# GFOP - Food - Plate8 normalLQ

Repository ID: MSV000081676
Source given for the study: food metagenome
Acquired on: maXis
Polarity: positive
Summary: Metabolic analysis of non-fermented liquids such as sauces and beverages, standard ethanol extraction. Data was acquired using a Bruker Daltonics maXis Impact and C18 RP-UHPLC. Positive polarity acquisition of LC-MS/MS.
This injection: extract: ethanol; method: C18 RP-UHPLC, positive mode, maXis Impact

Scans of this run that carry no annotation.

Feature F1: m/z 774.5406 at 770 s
intense [>30%]: 774.540. moderate [10-30%]: 773.022. faint [<10%]: 771.389 / 741.044 / 762.263 / 725.840 / 740.545 / 770.904 / 424.285 / 726.173 / 759.516 / 725.507 / 737.002 / 767.528 / 758.745 / 525.365 / 770.767 / 569.878 / 771.908 / 453.289 / 175.135 / 135.004.

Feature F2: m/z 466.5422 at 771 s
intense [>30%]: 466.542. moderate [10-30%]: 464.525. faint [<10%]: 298.352 / 214.256 / 270.321 / 242.287 / 299.357 / 296.337 / 215.260.

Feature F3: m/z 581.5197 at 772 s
intense [>30%]: 581.521. moderate [10-30%]: 578.668. faint [<10%]: 579.671 / 579.441 / 214.259 / 579.368 / 242.289 / 578.940 / 311.258 / 578.430.

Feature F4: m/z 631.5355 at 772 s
intense [>30%]: 631.535 / 629.505. moderate [10-30%]: 628.459 / 628.961. faint [<10%]: 629.971 / 324.334 / 226.958 / 351.291 / 629.365 / 629.112 / 627.940 / 268.262 / 629.870.

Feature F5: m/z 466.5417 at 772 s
intense [>30%]: 466.542. faint [<10%]: 464.528 / 214.256 / 298.353 / 270.319 / 242.287 / 296.333 / 299.348.

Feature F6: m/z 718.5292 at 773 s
intense [>30%]: 718.534. moderate [10-30%]: 714.989 / 715.489 / 715.231. faint [<10%]: 714.735 / 703.980 / 715.735 / 715.937 / 704.231 / 716.536 / 703.487 / 703.731 / 409.278 / 716.921 / 380.253 / 681.965 / 714.473 / 681.473 / 681.717 / 685.035 / 715.890 / 716.310.

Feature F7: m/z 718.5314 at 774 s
intense [>30%]: 718.533. moderate [10-30%]: 714.985 / 715.237 / 715.485. faint [<10%]: 714.739 / 703.727 / 715.735 / 704.230 / 703.980 / 715.984 / 716.509 / 703.489 / 716.433 / 681.974 / 681.718 / 715.937 / 240.233 / 716.925 / 716.045 / 717.030 / 438.294 / 681.466.

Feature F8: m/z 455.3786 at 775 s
intense [>30%]: 455.378 / 452.526. moderate [10-30%]: 453.536.

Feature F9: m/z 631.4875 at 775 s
intense [>30%]: 631.486 / 629.504. moderate [10-30%]: 628.461 / 629.974. faint [<10%]: 628.962 / 324.326 / 628.770 / 496.340 / 628.110 / 438.296 / 135.006 / 629.884 / 226.951 / 487.329.

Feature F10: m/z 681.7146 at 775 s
intense [>30%]: 681.714. faint [<10%]: 679.493 / 645.978 / 679.994 / 645.485 / 678.652 / 678.466 / 679.406 / 678.849 / 490.331 / 679.238 / 678.423 / 678.576 / 679.050 / 670.466 / 461.304 / 645.455 / 296.299 / 519.334 / 453.804.

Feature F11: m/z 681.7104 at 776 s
intense [>30%]: 681.714. moderate [10-30%]: 679.486. faint [<10%]: 680.002 / 645.486 / 679.053 / 678.522 / 679.423 / 678.483 / 645.991 / 678.837 / 678.435 / 177.117 / 493.465 / 678.905 / 646.489 / 240.239 / 133.086 / 270.982 / 679.656 / 626.419 / 678.654 / 313.196.

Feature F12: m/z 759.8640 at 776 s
intense [>30%]: 759.865. moderate [10-30%]: 757.533 / 757.023 / 758.075 / 757.275 / 757.773. faint [<10%]: 740.263 / 740.495 / 758.285 / 740.753 / 518.351 / 460.312 / 409.276 / 489.323 / 739.999 / 240.236 / 402.264 / 756.501 / 467.310 / 746.022 / 689.524 / 525.362.

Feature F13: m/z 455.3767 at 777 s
intense [>30%]: 455.377 / 452.529. moderate [10-30%]: 453.532. faint [<10%]: 90.978 / 214.259.

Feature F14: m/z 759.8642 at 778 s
intense [>30%]: 759.865. moderate [10-30%]: 757.569 / 757.537. faint [<10%]: 758.076 / 757.274 / 757.028 / 757.779 / 740.506 / 740.251 / 740.005 / 756.428 / 117.092 / 460.303 / 438.292 / 431.285 / 740.998 / 519.339 / 737.503 / 757.691 / 496.331 / 740.753 / 725.488.

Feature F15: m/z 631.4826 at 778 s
intense [>30%]: 631.484 / 629.504. moderate [10-30%]: 629.970. faint [<10%]: 324.330 / 628.461 / 628.969 / 158.963 / 628.109 / 226.957 / 133.088 / 90.978 / 627.947 / 296.300 / 325.337 / 629.889.

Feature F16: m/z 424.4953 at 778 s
intense [>30%]: 424.493. faint [<10%]: 120.991 / 135.003.

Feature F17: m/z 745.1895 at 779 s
intense [>30%]: 745.188. moderate [10-30%]: 741.631 / 741.552 / 742.633. faint [<10%]: 742.052 / 729.246 / 729.491 / 742.556 / 725.988 / 742.303 / 438.289 / 725.493 / 743.554 / 726.241 / 703.734 / 409.269 / 725.753 / 496.337 / 380.254 / 703.469 / 268.268 / 656.455.

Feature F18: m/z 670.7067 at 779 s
intense [>30%]: 670.707 / 667.494 / 667.998 / 668.497. moderate [10-30%]: 669.000. faint [<10%]: 667.580 / 667.374 / 667.705 / 417.272 / 667.866 / 667.213 / 240.238 / 668.355 / 667.323 / 668.861 / 445.288 / 511.345 / 519.347 / 296.305 / 666.991 / 562.373.

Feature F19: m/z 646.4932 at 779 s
intense [>30%]: 646.496. moderate [10-30%]: 643.521 / 644.942 / 644.474. faint [<10%]: 644.525 / 133.090 / 644.362 / 644.800 / 642.974 / 357.347.

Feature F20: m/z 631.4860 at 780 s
intense [>30%]: 631.485 / 629.505. moderate [10-30%]: 629.969. faint [<10%]: 628.460 / 324.329 / 628.972 / 594.451 / 158.967 / 629.339 / 629.275 / 226.954 / 133.084.

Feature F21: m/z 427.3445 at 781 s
intense [>30%]: 427.346. moderate [10-30%]: 424.495. faint [<10%]: 425.501 / 425.364 / 387.239 / 256.304.

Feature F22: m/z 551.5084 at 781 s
intense [>30%]: 551.509. faint [<10%]: 298.350 / 549.415 / 548.616 / 240.235 / 214.253 / 549.611 / 549.902.

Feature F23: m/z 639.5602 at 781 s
intense [>30%]: 639.561. moderate [10-30%]: 637.548. faint [<10%]: 636.486 / 369.300 / 637.455 / 636.967 / 324.332 / 355.289 / 437.362 / 637.391.

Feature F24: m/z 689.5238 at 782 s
intense [>30%]: 689.523. moderate [10-30%]: 687.542. faint [<10%]: 687.458 / 670.703 / 687.661 / 670.963 / 671.198 / 686.453 / 670.456 / 688.007 / 686.672 / 686.385 / 686.023 / 687.868 / 686.507 / 496.333 / 671.465 / 686.878 / 468.309 / 679.458 / 585.374 / 687.039.

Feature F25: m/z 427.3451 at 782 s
intense [>30%]: 427.344. moderate [10-30%]: 424.492. faint [<10%]: 425.496 / 425.363 / 186.227 / 256.301 / 158.965 / 387.248.

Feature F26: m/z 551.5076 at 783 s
intense [>30%]: 551.508. faint [<10%]: 298.348 / 548.623 / 214.254 / 549.406 / 240.234 / 549.628 / 369.310.

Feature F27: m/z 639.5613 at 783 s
intense [>30%]: 639.560 / 637.545. faint [<10%]: 636.472 / 369.308 / 370.301 / 355.288 / 637.427 / 158.964 / 226.951 / 636.348 / 268.267.

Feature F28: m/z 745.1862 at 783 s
intense [>30%]: 745.186. faint [<10%]: 742.633 / 741.628 / 729.496 / 729.237 / 467.314 / 741.535 / 709.385 / 742.041 / 743.635 / 240.236 / 728.996 / 447.300 / 409.268 / 496.332 / 380.243 / 438.293 / 742.099 / 743.545 / 729.739 / 679.471 / 742.507.

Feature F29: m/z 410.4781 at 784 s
intense [>30%]: 410.477. faint [<10%]: 214.256 / 242.287 / 140.974 / 298.347.

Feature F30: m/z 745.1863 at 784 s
intense [>30%]: 745.186. faint [<10%]: 729.242 / 741.632 / 742.638 / 728.994 / 709.387 / 741.545 / 554.374 / 496.334 / 729.734 / 525.358 / 467.313 / 729.490 / 447.297 / 742.573 / 240.238 / 409.269 / 729.992 / 742.515 / 438.299 / 389.258 / 743.637.
